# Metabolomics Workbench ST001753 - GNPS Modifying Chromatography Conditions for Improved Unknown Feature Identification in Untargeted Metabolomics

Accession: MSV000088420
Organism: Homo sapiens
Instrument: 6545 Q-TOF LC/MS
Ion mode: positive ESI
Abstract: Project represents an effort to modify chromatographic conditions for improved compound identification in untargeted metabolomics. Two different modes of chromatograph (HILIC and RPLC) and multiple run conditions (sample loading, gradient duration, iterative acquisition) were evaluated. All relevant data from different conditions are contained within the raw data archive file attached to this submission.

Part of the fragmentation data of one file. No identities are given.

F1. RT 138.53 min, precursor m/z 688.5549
m/z	RelativeIntensity
40.9622	1000
184.0742	996
46.0663	947
424.8985	909
319.2175	882
282.9001	521
620.5286	455
643.5403	369
201.1005	356
503.7646	346
321.2395	343
64.9772	323
405.1969	309
672.0247	188
353.9780	183
416.8501	171
553.7839	153
675.8439	151

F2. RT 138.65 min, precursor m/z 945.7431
m/z	RelativeIntensity
945.7306	1000
88.1136	136
929.5684	73
673.6193	51
670.5954	46
794.7549	43
809.5828	41
885.4967	40
748.6423	29
870.6338	29
726.5604	28
634.8618	26
426.1310	23
605.8702	21
545.8275	18
809.8199	18
741.8680	17
673.7989	17

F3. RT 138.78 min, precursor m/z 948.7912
m/z	RelativeIntensity
603.5348	1000
948.7796	701
880.7396	583
744.8414	232
627.5286	227
203.1740	182
651.5369	181
647.5057	180
227.1734	178
604.5352	153
812.7745	136
601.5114	133
879.7356	121
931.7855	120
881.7505	114
516.0838	100
648.5001	98
185.9775	92

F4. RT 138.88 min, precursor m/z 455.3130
m/z	RelativeIntensity
455.3142	1000
137.0153	143
90.9759	111
317.2424	103
88.1138	101
178.1210	99
66.9373	94
318.7914	86
363.7877	86
274.7903	74
281.1318	69
410.7856	67
213.9623	66
409.7877	64
64.9785	64
199.7970	56
171.0057	55
329.1716	53

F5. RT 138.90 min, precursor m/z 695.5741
m/z	RelativeIntensity
695.5715	1000
327.2257	214
200.9495	105
46.0648	82
369.3438	56
328.2189	38
607.8888	38
626.9906	29
579.6870	25
560.1287	18
560.0628	9

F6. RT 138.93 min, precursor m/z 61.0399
m/z	RelativeIntensity
44.0509	1000
44.0143	855
45.0536	463
61.0395	183
46.2292	69

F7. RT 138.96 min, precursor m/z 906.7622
m/z	RelativeIntensity
906.7562	1000
226.9494	135
46.0652	78
634.8622	76
337.2685	60
311.3570	52
627.5411	43
566.8824	42
829.7086	40
101.1139	40
696.7798	36
561.4594	29
624.4980	25
702.8690	19
369.2805	19
498.9043	19
801.2837	18
868.3206	18

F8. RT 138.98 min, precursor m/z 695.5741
m/z	RelativeIntensity
695.5715	1000
46.0654	252
327.2298	179
664.4488	120
608.3976	103
527.8398	92
101.1161	76
472.8550	66
507.0560	52
369.3446	45
492.8527	43
147.9097	42
278.8931	40
383.1385	39
336.9253	35
288.8698	31
64.9804	29
441.7050	27

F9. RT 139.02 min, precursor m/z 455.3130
m/z	RelativeIntensity
455.3141	1000
319.7932	159
409.7881	142
90.9762	130
156.9841	127
173.8640	123
189.0419	108
221.0058	84
380.7885	77
381.7752	75
187.0345	67
174.8751	64
274.9408	45
188.0382	40
289.7936	31
198.9663	28
316.8474	26
372.1655	26

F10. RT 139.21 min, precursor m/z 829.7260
m/z	RelativeIntensity
829.7231	1000
634.8435	52
771.4866	40
184.0729	40
480.1058	38
769.4567	37
791.8435	35
441.2879	34
634.8715	32
693.7798	31
573.4938	30
42.9235	30
820.8211	25
422.8709	20
624.4942	20
522.8420	19
797.0668	15
762.0458	14

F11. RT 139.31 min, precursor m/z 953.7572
m/z	RelativeIntensity
953.7527	1000
46.0655	375
649.4949	29
158.9625	27
351.2279	25
305.1447	24
47.0631	20
451.4464	19

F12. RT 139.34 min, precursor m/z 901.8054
m/z	RelativeIntensity
46.0658	1000
602.5220	991
604.5344	445
601.5151	437
901.7985	437
884.7668	152
69.0689	142
147.1150	139
603.5301	131
833.5746	88
605.5305	76
57.0691	65
604.4909	64
607.6140	63
834.5618	55
749.6443	51
687.6023	46
891.2643	42

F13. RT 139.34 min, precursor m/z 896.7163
m/z	RelativeIntensity
896.7175	1000
692.8411	97
828.5388	81
280.9823	48
40.9623	43
827.6131	31
556.8744	30
635.6129	30
489.8031	28
760.7127	26
625.7801	24
760.9814	24
760.8257	22
599.7938	21
624.8424	21
737.8887	19
828.4910	18
804.9897	16

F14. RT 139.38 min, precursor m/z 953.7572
m/z	RelativeIntensity
953.7548	1000
46.0655	646
158.9640	40
625.5074	34
649.5048	33
430.9195	26

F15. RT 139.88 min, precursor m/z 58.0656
m/z	RelativeIntensity
42.0341	1000
43.0427	838
58.0659	801

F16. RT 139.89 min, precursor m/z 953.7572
m/z	RelativeIntensity
953.7540	1000
46.0658	343
90.9743	25
267.2641	25
387.2497	21
158.9600	17
271.0515	16
908.8173	15
934.3464	14

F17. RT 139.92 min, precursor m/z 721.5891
m/z	RelativeIntensity
721.5851	1000
353.2424	108
64.9754	58
282.2794	44
369.3423	42
273.2482	41
421.0034	37
291.1218	29
226.9474	26
602.7549	26
622.1160	23
564.4300	22
449.9555	15
459.8301	11
60.0798	10

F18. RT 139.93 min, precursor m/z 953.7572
m/z	RelativeIntensity
953.7555	1000
46.0656	334
493.9438	30
920.4631	30
98.0944	26
649.5123	17
105.0733	15

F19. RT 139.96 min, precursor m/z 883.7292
m/z	RelativeIntensity
883.7202	1000
867.8974	105
289.2507	76
626.5042	58
865.7501	57
611.8378	54
843.2480	54
587.5292	47
603.5229	45
341.2911	42
729.9836	39
605.5166	36
430.9223	28
867.1412	26
879.6693	22
680.1483	18
568.7540	17
518.1634	16

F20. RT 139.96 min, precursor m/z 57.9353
m/z	RelativeIntensity
57.9351	1000
42.0340	169
43.0423	156
41.0385	74
44.0497	45
55.9326	15

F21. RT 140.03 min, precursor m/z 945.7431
m/z	RelativeIntensity
945.7293	1000
100.1122	566
101.1142	70
853.6173	32
738.7559	30
910.9937	27

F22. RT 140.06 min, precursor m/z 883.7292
m/z	RelativeIntensity
883.7208	1000
321.2359	71
226.9471	63
101.0558	46
71.0767	42
200.9452	39
593.3810	27
814.1020	26
537.2797	20
437.1893	17
679.0995	15
557.8040	14
817.0814	14
580.2079	13
781.6111	10
406.9464	10
861.7322	8
870.0406	8

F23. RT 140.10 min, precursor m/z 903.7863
m/z	RelativeIntensity
46.0662	1000
602.5261	127
604.5316	125
603.5211	91
606.5431	78
59.0617	67
57.0708	53
627.5350	52
81.0692	48
109.1012	47
605.5400	44

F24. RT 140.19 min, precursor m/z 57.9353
m/z	RelativeIntensity
57.9353	1000
42.0341	188
43.0425	26

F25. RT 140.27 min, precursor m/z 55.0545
m/z	RelativeIntensity
55.0548	1000
53.9396	889
54.9366	868
54.9601	44
54.2177	38

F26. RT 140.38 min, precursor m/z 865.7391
m/z	RelativeIntensity
564.5079	1000
566.5154	835
64.9766	778
565.5054	562
606.5436	524
55.0536	478
580.5253	420
592.5264	400
122.0996	395
591.5267	386
255.2134	370
578.5134	356
563.4950	315
579.5131	269
575.4936	254
136.1151	250
568.5172	224
605.5208	216

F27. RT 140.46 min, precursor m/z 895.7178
m/z	RelativeIntensity
895.7160	1000
257.1919	76
226.9528	76
623.7417	71
556.8731	44
246.0742	32
692.7353	30
827.2664	27
875.1490	26
686.6373	22
739.6006	17
691.7847	16
647.7541	16
568.7209	15
876.8857	15
555.7991	10
524.8344	7
799.6680	6

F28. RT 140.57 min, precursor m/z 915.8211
m/z	RelativeIntensity
915.8198	1000
897.8840	371
615.6291	200
430.9129	190
338.9297	124
650.5125	112
243.0174	111
226.9470	100
721.4759	90
828.1930	87
501.7675	78
601.5073	75
613.6072	73
201.1097	71
264.2618	65
764.4386	33
781.1434	33
602.5185	29

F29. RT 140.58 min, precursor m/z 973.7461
m/z	RelativeIntensity
905.7532	1000
906.7590	370
90.0918	132
839.1016	42

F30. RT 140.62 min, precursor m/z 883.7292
m/z	RelativeIntensity
601.5139	1000
442.2850	572
438.3424	529
625.4993	527
865.7738	481
261.2136	457
611.7799	419
362.9162	327
543.8534	308
679.8091	267
670.5737	252
158.9575	250
792.6288	249
43.0536	247
113.0945	234
488.3809	212
863.2947	212
175.1441	178
